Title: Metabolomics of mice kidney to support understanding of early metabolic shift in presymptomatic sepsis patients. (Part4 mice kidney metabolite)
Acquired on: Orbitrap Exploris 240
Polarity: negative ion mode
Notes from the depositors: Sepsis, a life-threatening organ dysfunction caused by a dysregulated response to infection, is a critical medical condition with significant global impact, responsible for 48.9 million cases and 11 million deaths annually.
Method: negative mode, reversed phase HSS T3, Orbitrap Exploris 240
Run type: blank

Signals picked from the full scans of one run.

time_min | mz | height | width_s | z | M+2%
5.51 | 457.146 | 1.5e5 | 3 | - | -
5.52 | 444.168 | 7.0e6 | 3 | 1 | 6
5.52 | 172.122 | 4.8e6 | 3 | 1 | -
5.52 | 490.174 | 4.1e6 | 3 | 1 | 4
5.52 | 617.297 | 3.9e6 | 3 | 1 | 7
5.52 | 112.986 | 3.2e6 | 5 | 1 | -
5.52 | 231.932 | 2.9e6 | 3 | - | -
5.52 | 744.421 | 2.8e6 | 3 | - | -
5.52 | 187.942 | 2.5e6 | 3 | - | -
5.52 | 68.996 | 2.0e6 | 5 | 1 | -
5.52 | 318.052 | 1.5e6 | 3 | 1 | 5
5.52 | 308.023 | 1.4e6 | 3 | 1 | 29
5.52 | 571.292 | 1.3e6 | 3 | 1 | -
5.52 | 461.220 | 1.1e6 | 3 | 1 | -
5.52 | 435.147 | 9.7e5 | 3 | - | -
5.52 | 434.139 | 8.9e5 | 3 | - | -
5.52 | 607.269 | 8.4e5 | 3 | - | -
5.52 | 297.995 | 8.0e5 | 3 | 1 | 77
5.52 | 359.055 | 6.9e5 | 3 | - | -
5.52 | 400.178 | 6.8e5 | 3 | 1 | -
5.52 | 202.079 | 6.3e5 | 4 | 1 | -
5.52 | 588.344 | 5.2e5 | 3 | - | -
5.52 | 442.173 | 4.8e5 | 3 | 1 | -
5.52 | 685.285 | 4.7e5 | 3 | 1 | -
5.52 | 513.163 | 4.5e5 | 3 | 1 | 14
5.52 | 437.144 | 3.4e5 | 3 | - | -
5.52 | 154.089 | 3.0e5 | 3 | - | -
5.52 | 447.177 | 2.7e5 | 3 | - | -
5.52 | 188.941 | 2.5e5 | 3 | 1 | -
5.52 | 603.107 | 2.5e5 | 3 | 1 | -
5.52 | 232.931 | 2.5e5 | 3 | 1 | -
5.52 | 488.178 | 2.4e5 | 3 | - | -
5.52 | 326.060 | 2.4e5 | 3 | 1 | -
5.52 | 436.134 | 2.1e5 | 3 | - | -
5.52 | 615.304 | 2.0e5 | 3 | - | -
5.52 | 240.109 | 1.7e5 | 3 | - | -
5.52 | 634.287 | 1.7e5 | 3 | - | -
5.52 | 376.011 | 1.6e5 | 4 | - | -
5.52 | 486.180 | 1.5e5 | 3 | - | -
5.52 | 157.931 | 1.5e5 | 3 | - | -
5.52 | 480.145 | 1.4e5 | 3 | - | -
5.53 | 443.162 | 8.0e5 | 3 | - | -
5.53 | 616.290 | 5.7e5 | 3 | - | -
5.53 | 489.167 | 4.9e5 | 3 | - | -
5.53 | 89.024 | 4.7e5 | 18 | 1 | -
5.53 | 171.116 | 2.5e5 | 3 | - | -
5.53 | 321.001 | 2.0e5 | 4 | - | -
5.54 | 512.155 | 3.7e5 | 4 | - | -
5.54 | 296.987 | 2.7e5 | 5 | - | -
5.54 | 316.038 | 2.1e5 | 3 | - | -
5.54 | 463.982 | 1.4e5 | 5 | 1 | -
5.55 | 145.931 | 1.4e6 | 26 | - | -
5.55 | 307.016 | 6.1e5 | 5 | - | -
5.55 | 385.032 | 2.4e5 | 3 | - | -
5.55 | 298.984 | 1.5e5 | 5 | - | -
5.56 | 162.839 | 6.1e5 | 5 | - | -
5.56 | 160.842 | 5.9e5 | 5 | - | -
5.56 | 126.881 | 3.3e5 | 5 | - | -
5.56 | 128.878 | 2.4e5 | 5 | - | -
5.56 | 164.836 | 2.0e5 | 5 | - | -
5.57 | 170.833 | 1.7e5 | 75 | - | -
5.63 | 207.931 | 2.5e5 | 36 | - | -
5.64 | 239.903 | 1.5e5 | 101 | - | -
5.67 | 197.902 | 2.4e5 | 40 | - | -
5.69 | 219.845 | 2.9e5 | 79 | - | -
5.72 | 215.869 | 1.6e6 | 83 | - | -
5.72 | 125.873 | 1.5e6 | 84 | - | -
5.72 | 127.870 | 1.0e6 | 84 | - | -
5.72 | 205.840 | 6.9e5 | 78 | - | -
5.72 | 161.850 | 2.8e5 | 76 | - | -
5.72 | 209.834 | 2.5e5 | 77 | - | -
5.72 | 195.811 | 1.6e5 | 62 | - | -
5.73 | 207.837 | 7.0e5 | 78 | - | -
5.73 | 163.847 | 3.0e5 | 78 | - | -
5.87 | 225.897 | 1.6e6 | 101 | - | -
5.88 | 100.934 | 4.6e5 | 12 | - | -
5.95 | 229.874 | 2.6e5 | 86 | - | -
5.99 | 145.931 | 1.4e6 | 39 | - | -
6.01 | 155.874 | 2.9e5 | 105 | - | -
6.02 | 157.872 | 1.9e5 | 105 | - | -
6.12 | 129.867 | 1.6e5 | 80 | - | -
6.14 | 221.842 | 1.9e5 | 77 | - | -
6.19 | 217.866 | 1.0e6 | 83 | - | -
6.19 | 100.934 | 6.3e5 | 4 | - | -
6.19 | 197.808 | 2.0e5 | 32 | - | -
6.19 | 219.863 | 1.8e5 | 79 | - | -
6.19 | 119.908 | 1.7e5 | 3 | - | -
6.21 | 170.871 | 2.9e5 | 105 | - | -
6.21 | 172.868 | 2.1e5 | 105 | - | -
6.29 | 301.914 | 1.7e5 | 3 | - | -
6.29 | 311.943 | 1.4e5 | 3 | - | -
6.36 | 187.861 | 1.9e5 | 44 | - | -
6.39 | 89.024 | 4.4e5 | 56 | - | -
6.45 | 100.934 | 7.3e5 | 10 | - | -
6.54 | 68.996 | 9.8e5 | 4 | - | -
6.55 | 785.898 | 2.3e5 | 3 | 2 | -
6.60 | 183.848 | 3.0e5 | 26 | - | -
6.62 | 100.934 | 9.7e5 | 6 | - | -
6.63 | 228.846 | 1.9e5 | 80 | - | -
6.69 | 201.889 | 2.7e5 | 72 | - | -
